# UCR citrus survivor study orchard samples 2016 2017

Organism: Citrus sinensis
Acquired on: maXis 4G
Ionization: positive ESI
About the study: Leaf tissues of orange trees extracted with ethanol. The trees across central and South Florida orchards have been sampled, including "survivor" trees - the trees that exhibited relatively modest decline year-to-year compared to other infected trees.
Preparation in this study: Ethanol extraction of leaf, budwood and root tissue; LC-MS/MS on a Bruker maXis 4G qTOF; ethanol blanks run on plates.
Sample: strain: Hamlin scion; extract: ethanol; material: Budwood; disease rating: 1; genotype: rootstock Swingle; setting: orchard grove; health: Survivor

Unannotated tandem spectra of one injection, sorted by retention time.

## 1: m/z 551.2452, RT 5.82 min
m_z: [133.9677,181.0774,195.9372,232.9269,247.1569,259.0968,340.1160,370.8835,372.1544,373.1478,401.1498,418.1476,437.1732,438.1773,439.1969,451.1909,452.1500,452.1976,477.2115,528.5110,549.2316,551.2462]
rel: [2,2,2,2,2,3,2,2,3,2,2,2,7,8,2,10,4,7,9,2,12,100]

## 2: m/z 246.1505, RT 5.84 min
m_z: [94.0646,111.0443,112.0566,132.0551,146.0630,173.8399,175.0394,186.0938,189.0779,192.0782,193.0323,202.9842,203.0712,204.0768,204.1011,207.0721,211.9572,218.0606,219.9590,222.1382,230.9617,246.1544]
rel: [10,28,5,7,10,8,13,18,5,6,10,5,23,5,15,5,6,5,6,5,10,100]

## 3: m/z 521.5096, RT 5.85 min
m_z: [133.0808,212.9270,227.1457,275.0482,275.0692,333.0277,358.1570,395.9671,400.8376,420.8093,422.9671,424.8599,438.2411,469.4568,481.5074,489.4910,492.3966,498.4919,498.6635,498.9880,499.5036,507.4963]
rel: [11,17,13,9,9,9,13,10,11,9,15,10,9,9,9,14,11,47,13,13,17,100]

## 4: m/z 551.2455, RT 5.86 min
m_z: [149.0171,309.9048,348.8020,348.8556,373.1439,437.1743,438.1878,439.1938,439.8148,451.1925,451.4933,452.1965,471.4945,477.2162,481.1691,519.0069,519.8882,526.9858,536.9930,549.2014,549.2326,551.2466]
rel: [4,4,4,4,8,15,5,4,4,5,8,6,4,13,4,5,4,4,4,5,7,100]

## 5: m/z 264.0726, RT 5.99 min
m_z: [132.9799,138.9944,196.0014,198.9668,205.0246,211.0137,211.0289,219.0262,225.0395,226.0371,227.7864,230.0809,231.9320,235.0353,236.0406,237.0291,244.0303,244.0644,244.9376,252.1048,253.0631,262.0737]
rel: [22,18,25,33,47,27,50,28,100,80,19,22,29,54,33,22,26,19,43,38,19,66]

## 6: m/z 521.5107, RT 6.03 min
m_z: [175.0667,251.1273,265.0852,277.1295,337.3646,363.8448,376.1261,395.4148,395.9941,416.8918,418.8356,438.8383,449.1968,467.8357,473.0857,480.6724,492.9143,498.4984,507.4995,510.0147,519.3291,519.6713]
rel: [7,7,21,9,9,7,9,9,12,8,8,13,9,9,7,7,7,29,100,13,10,8]

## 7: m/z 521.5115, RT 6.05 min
m_z: [133.0966,243.1010,244.1070,259.1011,265.0864,266.0950,277.2173,281.0779,292.9067,299.0909,307.9825,365.8203,427.3488,433.9856,441.4848,446.8590,476.0092,498.4875,498.9972,507.4957,508.0002,510.0105]
rel: [6,9,5,6,100,8,11,25,8,6,5,5,6,5,5,7,5,18,10,37,7,5]

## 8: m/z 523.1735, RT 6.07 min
m_z: [265.0847,266.0883,281.0791,299.0880,399.1213,408.1232,507.5026]
rel: [100,14,17,7,2,3,2]

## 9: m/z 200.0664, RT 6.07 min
m_z: [137.0997,157.0254,157.0541,157.9940,158.9732,159.0407,161.0559,162.0394,167.0218,168.0435,171.0230,176.0457,176.9723,177.0478,185.0475,186.0548,188.0541,189.0571,193.9814,194.0448,194.9822,197.0572]
rel: [22,15,36,12,12,34,16,12,14,52,12,92,52,95,100,21,13,13,13,14,32,20]

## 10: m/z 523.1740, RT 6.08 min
m_z: [259.0998,265.0848,266.0884,281.0802,282.0833,299.0922,507.4949]
rel: [3,100,11,21,4,3,2]

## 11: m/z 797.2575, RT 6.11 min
m_z: [281.0797,282.0841,299.0909,300.0926,416.1239,536.1604,536.6628,537.1671,539.1684,540.1731,541.1735]
rel: [100,16,29,3,3,10,7,3,47,14,2]

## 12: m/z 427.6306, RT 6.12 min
m_z: [218.0516,241.0833,243.0606,259.0986,260.0981,278.0695,287.0777,296.0433,296.0832,297.0885,305.0796,333.0663,359.8699,361.0617,379.0770,407.0331,407.1131,416.1214,416.8178,417.1286,425.1223,426.1300]
rel: [9,7,12,30,8,11,28,9,65,13,16,21,9,24,33,8,16,100,10,7,27,7]

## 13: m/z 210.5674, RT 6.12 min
m_z: [131.0231,148.0487,151.0532,157.0509,158.0653,163.0335,167.0368,168.0026,176.0137,176.0433,176.2159,179.0363,180.0070,185.0475,185.1630,186.0525,188.0540,194.0527,197.0545,199.0603,206.0582,208.0630]
rel: [4,4,3,5,3,7,43,3,3,100,3,3,3,80,4,4,14,31,24,9,4,50]

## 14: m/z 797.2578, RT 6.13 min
m_z: [259.1012,280.9729,281.0196,281.0798,282.0438,282.0812,283.0763,299.0890,300.0957,376.0847,539.1705,540.1674,541.1608,583.7933,733.1643]
rel: [3,3,2,100,2,15,2,25,3,2,38,9,4,2,2]

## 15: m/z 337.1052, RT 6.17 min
m_z: [120.9953,145.0201,145.1034,154.0117,208.0774,220.1152,278.9670,281.0874,290.0865,294.9229,297.9025,305.0875,308.9089,310.0767,312.9265,313.9286,319.1091,332.1688,332.9431,335.1629,335.2189,337.1042]
rel: [15,9,9,10,9,16,15,10,10,9,9,10,27,10,11,9,9,11,17,11,60,100]

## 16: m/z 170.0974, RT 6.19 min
m_z: [98.9718,106.9575,116.0091,125.1000,132.8496,140.0130,147.0861,148.0187,154.9905,162.0116,170.0972]
rel: [3,6,6,6,7,9,6,17,7,6,100]

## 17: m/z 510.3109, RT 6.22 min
m_z: [281.0867,282.1590,322.1935,323.1823,340.1836,355.2096,356.2158,358.1526,361.3746,384.2438,385.2508,399.2232,399.2688,400.2710,432.8283,437.3347,466.2539,482.3041,491.0929,492.2160,498.4619,510.3133]
rel: [3,3,1,2,4,6,6,2,2,6,5,2,15,5,2,2,4,1,1,1,2,100]

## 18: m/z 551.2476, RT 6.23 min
m_z: [115.9569,298.1505,346.1280,374.1443,402.1660,435.1536,437.1284,437.1803,438.1870,439.1930,451.1900,452.2163,466.1813,477.2116,478.2151,492.1957,517.3152,518.0032,519.4993,526.9963,549.2344,551.2467]
rel: [2,2,2,3,2,2,2,28,10,4,10,2,3,4,6,2,2,2,4,4,5,100]

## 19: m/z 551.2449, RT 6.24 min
m_z: [133.9707,247.9294,352.0555,358.6616,428.8410,433.5201,437.1818,438.1848,439.1942,449.1503,451.1956,452.1973,477.2122,481.1739,518.9401,519.4996,526.9953,527.5015,527.9890,540.5118,549.2148,551.2452]
rel: [4,2,2,2,3,2,17,8,8,3,3,6,6,3,2,3,6,6,2,5,4,100]

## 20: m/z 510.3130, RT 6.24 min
m_z: [80.9481,234.0237,261.9310,277.1446,312.1778,340.1798,341.9603,355.2027,356.2165,369.2141,385.2599,399.2704,400.2794,401.2669,427.3800,431.3427,461.9859,466.2529,467.2626,482.3273,489.9925,510.3137]
rel: [3,2,2,2,2,6,3,10,5,2,3,17,11,4,2,3,3,8,3,2,2,100]

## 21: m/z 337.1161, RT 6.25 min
m_z: [96.9959,125.0155,127.0115,129.0682,161.0877,175.1501,191.0237,193.0046,221.0293,242.1201,243.2134,252.9727,259.0966,281.8990,294.9291,310.0742,312.8210,312.8947,313.9282,317.9351,335.2289,337.1119]
rel: [3,25,7,2,3,2,2,2,3,2,2,2,2,2,4,5,2,2,4,3,3,100]

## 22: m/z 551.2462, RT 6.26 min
m_z: [115.9602,160.0165,233.1538,269.2247,269.3127,278.9260,360.1401,365.1521,437.1766,438.1819,439.1805,451.1920,452.1968,477.2047,478.2055,493.2014,505.2349,526.9938,527.5247,531.8908,549.4485,551.2449]
rel: [3,3,3,3,4,3,3,3,10,11,6,14,3,4,5,4,3,6,4,3,3,100]

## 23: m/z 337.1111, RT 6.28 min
m_z: [125.0159,127.0163,141.1662,143.0867,156.0603,180.9112,233.9656,256.0910,256.1500,259.8887,277.0956,281.8905,294.9150,295.9556,311.8960,312.0854,312.9261,313.9405,322.1208,334.1666,334.8998,337.1084]
rel: [11,8,6,6,7,7,7,13,6,8,6,10,11,7,7,10,16,7,8,8,7,100]

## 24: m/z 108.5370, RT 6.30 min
m_z: [87.0052,96.0123,97.0184,100.0247]
rel: [100,86,92,72]

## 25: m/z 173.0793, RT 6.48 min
m_z: [84.9568,85.0635,112.9915,126.9983,132.0004,133.0085,136.9733,137.0540,143.9886,145.0092,148.0195,149.9379,150.0159,150.0643,151.0132,151.9762,154.0684,173.0818]
rel: [9,7,7,6,9,7,8,8,13,4,9,6,100,10,10,5,7,51]

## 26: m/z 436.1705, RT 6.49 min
m_z: [190.1693,203.9229,266.1427,283.1085,306.1025,308.2060,346.1352,347.1422,358.1136,359.1318,360.1458,361.1475,362.1523,363.1536,369.1925,380.8436,382.8968,390.8682,392.8633,397.1483,419.0419,436.1715]
rel: [2,2,2,3,2,3,5,3,3,13,5,16,12,2,4,2,2,3,2,3,2,100]

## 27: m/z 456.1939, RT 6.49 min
m_z: [259.0843,313.2105,329.1374,342.1342,361.1454,362.6628,368.1451,368.8797,369.3788,370.1463,387.6575,391.1455,399.1174,399.1669,399.3405,406.1735,406.6912,419.1826,419.6821,420.1800,441.4465,456.1949]
rel: [3,5,8,8,4,3,6,4,3,3,4,4,4,8,3,7,3,5,5,3,3,100]

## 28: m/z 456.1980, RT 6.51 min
m_z: [221.1415,322.1260,332.8588,343.1422,353.1701,356.8595,360.1458,361.1499,367.1462,374.6648,375.8916,380.6548,381.6532,392.4485,406.1720,413.2682,414.1635,419.1779,419.6781,419.9106,427.1775,456.1959]
rel: [4,6,4,9,5,5,4,5,15,4,4,5,10,4,6,4,5,15,7,5,4,100]

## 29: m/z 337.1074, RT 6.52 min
m_z: [99.0780,224.1452,224.8922,234.8620,250.9426,256.8936,280.9209,287.1112,290.8611,293.2174,296.9200,297.0568,297.9123,308.9163,310.0638,312.9370,315.0291,318.9099,321.9056,335.0857,335.2200,337.1085]
rel: [8,6,5,5,5,6,5,5,7,6,5,5,8,4,6,10,6,11,4,4,59,100]

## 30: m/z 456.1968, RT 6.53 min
m_z: [248.8698,294.9180,306.3588,308.9070,322.1295,329.1329,342.1380,344.1403,360.1422,367.1513,368.6523,380.6547,381.1519,391.1482,398.8323,402.0233,406.1677,406.6683,419.1789,419.6767,420.1863,456.1974]
rel: [2,3,2,2,4,3,4,3,4,6,2,4,3,3,3,3,10,5,8,7,2,100]

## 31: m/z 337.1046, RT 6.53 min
m_z: [163.0009,174.0181,228.9074,237.0888,254.0528,271.1253,272.9642,294.8890,294.9182,295.0153,302.2220,306.9007,308.9083,311.9883,312.9135,314.9278,317.9307,325.0850,330.9160,335.2186,335.3580,337.1044]
rel: [6,5,7,6,4,4,7,6,9,6,6,5,8,5,8,12,5,6,8,37,5,100]

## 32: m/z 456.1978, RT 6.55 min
m_z: [280.9297,284.1053,322.1248,323.1292,327.1105,335.0768,335.8826,343.1311,348.3500,359.8808,367.1473,367.6505,368.0197,368.1527,387.6652,399.1599,406.1653,406.6780,407.1577,419.1765,420.1705,456.1952]
rel: [2,3,3,3,4,3,3,3,3,3,9,6,4,6,2,10,4,5,3,5,5,100]

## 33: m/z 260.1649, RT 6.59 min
m_z: [94.0648,111.0457,200.1159,201.0494,202.0276,204.1052,205.0547,213.0556,217.0475,218.9409,227.0707,229.0506,230.0551,235.9455,236.9406,236.9531,242.0329,243.0691,244.0746,253.9534,254.9543,260.1665]
rel: [24,60,9,10,12,16,15,9,16,16,14,55,9,13,12,11,10,11,12,9,13,100]

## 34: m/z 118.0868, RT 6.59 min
m_z: [76.9276,99.9706,100.0390,118.0847]
rel: [5,11,6,100]

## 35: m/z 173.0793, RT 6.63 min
m_z: [120.9999,132.0034,150.0155,151.0156,152.0109,161.1486,161.9628,173.0800]
rel: [15,22,100,8,8,20,11,76]

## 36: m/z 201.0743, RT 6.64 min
m_z: [90.9784,109.1000,114.9674,134.0491,135.9420,155.9751,157.0490,158.9685,159.0928,162.0432,169.0571,176.9791,177.0484,178.0581,178.1962,181.9897,187.0627,190.0634,192.2203,194.9894,199.0704,201.0745]
rel: [12,16,21,20,12,11,16,25,16,16,21,100,14,68,16,12,73,48,13,11,20,73]

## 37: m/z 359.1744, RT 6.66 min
m_z: [131.0025,149.0184,150.0173,156.0351,158.9971,177.0042,191.0268,195.0582,219.0576,228.0569,245.1278,258.1089,259.1637,263.0517,270.9632,278.1385,289.8495,290.9066,293.0532,303.2302,311.0699,359.1744]
rel: [3,4,4,7,4,4,4,4,5,4,4,3,5,3,3,8,4,3,4,3,4,100]

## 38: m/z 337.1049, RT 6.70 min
m_z: [137.0273,177.0383,177.0609,219.0666,230.9282,268.8734,271.9219,297.1002,305.1961,308.9081,310.0779,310.9068,312.9066,312.9492,313.0216,313.0467,313.9986,314.0346,330.8999,335.1314,335.2155,337.1058]
rel: [7,7,10,38,7,5,6,6,6,7,7,9,5,9,5,7,8,5,6,10,10,100]

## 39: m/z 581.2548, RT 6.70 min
m_z: [222.1448,255.0207,288.8478,293.8827,296.0834,336.1736,353.1646,355.1322,360.8622,386.3522,386.4546,397.1756,418.9325,444.1592,454.1299,473.4889,493.9505,528.2870,543.8058,559.9989,579.2422,581.2545]
rel: [5,5,4,5,5,5,5,7,4,5,5,5,5,5,5,5,5,5,5,5,19,100]

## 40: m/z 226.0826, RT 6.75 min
m_z: [127.0763,145.0948,152.0247,164.9231,167.1115,175.0372,177.0511,184.9731,185.0646,198.0718,200.0355,201.9897,202.0433,203.0659,212.0732,213.0716,214.0499,214.0706,215.0821,217.7747,221.0788,224.0840]
rel: [10,9,9,11,10,11,10,45,12,13,13,13,11,100,78,10,14,12,29,11,21,18]

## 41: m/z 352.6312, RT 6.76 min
m_z: [124.0881,177.0005,233.8924,265.0980,276.1084,279.0471,293.0537,293.1223,299.0629,308.0926,313.1535,314.1368,320.1136,327.9869,331.1184,332.1149,333.1234,335.0932,339.1098,341.1240,350.1297,350.9548]
rel: [7,7,7,8,8,7,8,8,7,8,7,7,7,7,7,20,7,7,32,100,70,7]

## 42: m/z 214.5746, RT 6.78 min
m_z: [85.1002,125.9838,128.9858,129.0169,139.0770,143.9984,151.9822,153.0829,153.9911,155.0661,173.9662,175.0256,182.0443,184.0386,185.0430,188.9715,193.0522,193.0956,203.0677,204.0766,211.0072,212.0720]
rel: [9,22,8,9,8,29,8,10,11,9,7,12,9,16,10,7,11,10,100,8,10,84]

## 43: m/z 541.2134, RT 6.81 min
m_z: [95.0123,150.9704,320.9106,360.1331,372.1157,395.4843,395.9950,404.4956,442.4962,449.1525,451.5108,460.4960,462.1611,463.1667,464.1746,498.4934,507.5000,510.0045,519.0163,538.2076,539.2012,541.2130]
rel: [2,2,2,2,2,2,2,3,2,2,2,2,2,6,3,6,11,4,7,3,4,100]

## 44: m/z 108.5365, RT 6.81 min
m_z: [87.0057,95.0099,96.0096]
rel: [49,45,100]

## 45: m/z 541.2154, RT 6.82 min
m_z: [359.2527,386.4750,404.4897,418.8238,436.1685,462.1543,463.1661,464.1812,483.2395,484.7374,498.4566,498.4979,498.9463,498.9777,507.4978,509.9543,510.0009,516.5072,519.0085,538.3023,538.7268,541.2151]
rel: [1,1,2,1,1,2,2,3,1,1,2,5,2,1,10,2,4,2,3,1,2,100]

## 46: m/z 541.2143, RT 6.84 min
m_z: [146.9835,359.8877,449.1707,451.4903,451.9934,461.1542,463.1678,464.1731,498.4988,498.9953,507.5002,507.9659,508.0041,509.5006,510.0010,519.0067,519.9941,527.9497,538.2436,538.3104,539.3112,541.2150]
rel: [1,1,1,1,1,1,2,6,9,4,17,1,4,1,4,4,1,2,1,9,2,100]

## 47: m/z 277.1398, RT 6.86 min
m_z: [93.0677,123.1240,131.0036,149.0133,156.0386,157.0399,158.0370,165.0411,167.0202,177.0079,203.0293,209.0340,211.9904,213.9204,229.9950,234.9503,247.0750,252.9629,254.9621,255.0428,273.2958,277.1383]
rel: [3,3,3,5,23,2,4,2,4,4,3,3,3,3,5,7,2,3,4,3,3,100]

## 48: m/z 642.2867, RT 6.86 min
m_z: [179.1290,366.8568,374.1817,481.6908,514.5405,528.2224,529.2267,530.2256,534.7634,542.2297,543.2314,554.9620,556.2500,568.2494,571.2429,580.5019,581.2634,584.2551,602.0306,639.2234,640.2670,642.2897]
rel: [2,2,2,6,2,10,3,4,2,8,2,2,3,7,2,2,2,4,2,2,12,100]

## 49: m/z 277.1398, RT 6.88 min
m_z: [94.9784,97.0257,123.1143,131.0065,136.0064,143.0310,149.0132,153.0190,156.0376,173.0943,181.0796,190.9650,212.9852,229.9978,234.9532,252.9612,253.0052,253.1432,255.0475,257.9687,258.9257,277.1391]
rel: [4,5,6,5,5,5,19,5,16,5,7,5,5,8,10,6,8,5,5,6,6,100]

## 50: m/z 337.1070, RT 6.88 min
m_z: [109.0914,169.0292,176.9828,202.1327,203.9367,219.0378,223.9258,228.9467,240.8962,254.8746,259.0033,265.0908,267.0354,297.9251,307.6687,308.9125,311.9291,314.9196,315.1838,324.6922,335.2563,337.1045]
rel: [9,10,10,10,8,12,10,7,7,8,10,12,10,9,10,7,10,7,9,9,12,100]

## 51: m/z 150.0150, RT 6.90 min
m_z: [117.0151,140.0535,150.0158]
rel: [12,17,100]

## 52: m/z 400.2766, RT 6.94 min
m_z: [262.9189,269.9171,311.0620,314.6737,329.9067,330.8875,331.0472,338.0424,356.2163,357.2186,367.3044,370.2280,370.2817,371.1730,372.2321,377.0245,379.2709,380.4658,385.0537,388.0093,398.6607,400.2758]
rel: [2,2,2,2,3,3,3,2,15,5,3,3,2,3,2,3,2,3,3,2,4,100]

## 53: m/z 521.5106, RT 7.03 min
m_z: [208.1165,238.1162,247.9315,308.9043,329.9676,338.1049,345.2138,367.1351,379.8831,383.1688,405.1632,423.1692,437.0075,475.2899,489.5014,489.9888,498.4907,499.2981,501.7911,507.4936,511.9332,519.0103]
rel: [13,13,33,15,13,17,13,15,14,20,19,20,15,13,12,13,25,14,16,100,18,15]

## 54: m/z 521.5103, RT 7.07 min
m_z: [184.0781,247.9312,266.0846,283.1949,310.9136,320.8828,337.1163,343.8421,344.8917,365.8598,374.0097,374.2717,375.1387,443.1332,451.4999,454.8542,482.0081,498.4932,507.5011,510.0027,519.0010,519.1749]
rel: [25,17,13,13,13,16,17,15,13,14,16,13,13,15,15,13,13,44,100,20,18,13]

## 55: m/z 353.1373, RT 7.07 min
m_z: [134.0617,159.1024,176.9877,197.0095,198.8917,253.0285,259.0800,270.9380,273.2358,282.1641,289.0290,292.9053,295.1873,301.2193,306.9099,307.1155,308.9218,309.1310,319.8949,327.9911,332.2239,340.1430]
rel: [47,40,40,67,50,47,73,50,52,58,53,43,48,97,42,100,43,60,68,42,45,45]

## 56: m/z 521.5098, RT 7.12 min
m_z: [105.0396,166.1089,211.0254,278.7088,293.1786,353.0763,365.9202,394.9446,397.8484,432.8581,443.8359,457.2912,479.8039,489.5107,489.6638,498.4939,498.7167,498.9825,507.5001,508.0128,510.0011,519.0107]
rel: [11,11,16,12,13,13,15,14,11,13,11,17,12,11,12,50,22,17,100,16,12,15]

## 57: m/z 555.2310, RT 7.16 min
m_z: [115.0404,199.1067,255.1049,257.1352,269.0684,295.1616,321.3821,330.3806,340.1045,357.8708,360.8697,386.1410,392.0766,402.3305,402.8047,421.2284,477.1819,498.8470,531.4999,538.9888,547.7698,555.2283]
rel: [2,2,2,2,3,2,3,3,3,2,3,3,3,3,3,2,8,3,3,2,3,100]

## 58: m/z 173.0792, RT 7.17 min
m_z: [132.0052,138.9932,140.9492,148.9894,149.0186,149.9429,150.0150,150.9672,156.9580,167.0035,173.0776]
rel: [26,6,8,8,9,17,100,11,5,7,81]

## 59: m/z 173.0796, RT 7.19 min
m_z: [84.9596,122.0155,131.0026,132.0030,133.9218,133.9814,147.0272,148.0933,149.0107,149.9859,150.0147,161.0156,161.9994,170.0403,173.0785]
rel: [10,8,10,41,5,13,14,17,10,11,100,9,16,15,70]

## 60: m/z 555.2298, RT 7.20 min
m_z: [160.1261,240.0595,244.0604,276.9190,280.8953,306.1501,314.7448,326.1711,351.7731,371.0272,377.8002,388.3437,389.8910,431.9466,466.8630,471.2707,486.1541,517.8522,523.1202,535.0185,553.3093,555.2309]
rel: [4,3,5,3,3,3,3,4,4,4,4,4,3,3,4,5,4,3,3,4,4,100]
